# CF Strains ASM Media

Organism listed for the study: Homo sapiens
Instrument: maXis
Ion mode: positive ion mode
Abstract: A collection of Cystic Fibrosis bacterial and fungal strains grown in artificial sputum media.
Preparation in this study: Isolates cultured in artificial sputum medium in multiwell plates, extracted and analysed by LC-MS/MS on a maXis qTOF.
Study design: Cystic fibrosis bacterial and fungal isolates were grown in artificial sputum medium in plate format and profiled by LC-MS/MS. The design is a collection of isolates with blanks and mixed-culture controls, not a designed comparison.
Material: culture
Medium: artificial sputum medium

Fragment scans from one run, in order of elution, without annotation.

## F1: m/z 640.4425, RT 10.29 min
640.4428|100
620.6083|21
620.5595|23
388.2867|18
341.2970|23
326.9237|18
264.2670|18
185.1320|19
178.1214|17
173.1575|22
118.0936|32
117.0927|21
115.1170|19
87.0451|19

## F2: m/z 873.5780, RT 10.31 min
873.5796|100
840.5049|14
815.6113|14
814.5626|16
813.5576|21
791.5812|15
751.8225|14
507.3000|15
373.1990|15
284.0071|15
264.2738|17
253.1224|14
165.0140|15
88.0383|14

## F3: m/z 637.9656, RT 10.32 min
636.4451|53
635.4464|54
634.4341|31
503.3517|32
347.2823|42
289.2359|34
265.2722|31
264.2684|33
232.1955|32
231.1953|100
214.1559|57
185.1354|55
173.1541|98
115.1121|31

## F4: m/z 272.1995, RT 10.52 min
272.2015|29
230.1397|11
188.0715|16
186.0558|23
176.0694|13
175.0629|100
174.0555|14
173.0815|12
172.0787|20
159.0682|13
147.0674|15
146.0589|21
133.0501|16
118.0676|11

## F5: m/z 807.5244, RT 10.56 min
807.5190|100
805.5219|47
804.5475|14
803.6339|22
747.5079|17
689.6511|16
623.4750|14
527.3341|14
344.1493|15
314.2326|16
311.1138|18
295.0995|14
248.1347|15
184.0738|66

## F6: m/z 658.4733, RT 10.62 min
543.3911|17
487.3207|21
387.2679|12
371.2423|20
369.2677|15
291.2286|18
290.2379|14
289.2392|18
231.1949|30
214.1554|32
175.1328|26
174.1572|21
173.1531|100
115.1124|70

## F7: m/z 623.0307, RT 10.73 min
623.0328|57
621.4600|25
621.3745|47
620.4273|42
620.3684|33
619.3662|43
558.0130|30
540.0189|37
393.9633|32
291.9322|24
290.9345|24
265.3186|27
265.2718|33
264.2693|100

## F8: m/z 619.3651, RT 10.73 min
619.3666|82
617.5417|29
617.4825|26
617.4067|34
602.0187|18
558.0562|20
540.0132|40
458.0002|19
455.9886|24
380.3178|25
282.2791|30
265.2722|28
264.2686|100
253.1572|18

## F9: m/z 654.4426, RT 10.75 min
654.4368|32
429.2824|30
371.2391|18
289.2346|18
282.2782|15
261.2126|22
231.1943|56
214.1557|22
185.1325|41
175.1317|25
174.1577|22
173.1547|100
117.0909|34
115.1119|49

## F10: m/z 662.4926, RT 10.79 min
662.4953|100
660.6434|20
553.3519|14
552.3456|83
551.3760|27
550.3702|25
380.1995|19
264.2665|51
173.1539|63
117.0911|18
116.1144|26
115.1143|21
85.0407|15
79.0583|14

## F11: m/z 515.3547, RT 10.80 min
515.3497|100
513.5233|16
465.3234|14
403.3615|14
381.8051|14
363.7887|13
284.2616|23
280.1739|14
256.2575|20
256.1323|18
251.0479|14
246.0594|13
228.2282|18
157.1429|13

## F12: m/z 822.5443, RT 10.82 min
822.5378|100
820.5873|65
820.5504|40
819.5995|63
819.5367|45
818.5624|31
761.5473|24
761.5042|22
569.2601|25
537.4427|28
506.2898|23
477.3190|27
310.1477|23
233.1741|23
